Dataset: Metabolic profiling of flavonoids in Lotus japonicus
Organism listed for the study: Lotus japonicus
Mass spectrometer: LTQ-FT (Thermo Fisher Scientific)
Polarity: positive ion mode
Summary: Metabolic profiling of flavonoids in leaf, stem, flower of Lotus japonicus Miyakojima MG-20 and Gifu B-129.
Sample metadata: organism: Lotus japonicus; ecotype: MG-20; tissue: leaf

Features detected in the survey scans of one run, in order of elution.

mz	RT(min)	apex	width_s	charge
763.1719	36.18	1.7e4	24	-
839.3883	36.18	1.5e4	15	-
839.1881	36.18	1.5e4	18	2
1129.3391	36.18	9.4e3	12	-
695.2289	36.20	2.3e4	9	1
839.2880	36.20	2.1e4	11	-
565.1548	36.20	1.3e4	9	-
763.4452	36.20	1.1e4	21	-
932.2066	36.20	9.1e3	8	-
932.8749	36.20	8.2e3	9	-
1048.8570	36.20	7.1e3	22	-
932.3187	36.22	9.8e3	8	3
1048.7336	36.22	6.5e3	15	2
762.9893	36.23	1.3e4	11	-
235.1802	36.25	2.1e4	14	-
839.4885	36.25	1.9e4	16	-
541.2802	36.25	6.6e3	6	-
639.2030	36.27	2.1e4	10	1
624.1919	36.27	1.4e4	19	-
763.2635	36.27	1.1e4	14	-
1048.6071	36.27	8.6e3	9	-
271.1877	36.29	2.2e4	6	-
839.0881	36.29	1.3e4	15	2
309.9975	36.30	1.9e4	19	-
629.1473	36.30	7.0e3	21	-
763.0811	36.32	2.3e4	10	-
308.0004	36.32	1.9e4	15	-
762.8986	36.32	1.1e4	14	-
839.7893	36.32	1.1e4	8	-
932.4307	36.32	1.0e4	18	-
602.2652	36.33	8.0e3	9	-
529.1365	36.33	6.4e3	12	-
825.2258	36.35	1.2e4	13	1
854.2277	36.35	7.9e3	10	-
594.1814	36.35	7.7e3	22	-
833.2203	36.35	7.2e3	13	-
1048.0198	36.35	7.1e3	13	-
249.2059	36.37	2.5e4	13	-
246.1231	36.37	1.6e4	13	2
314.1232	36.37	1.0e4	6	-
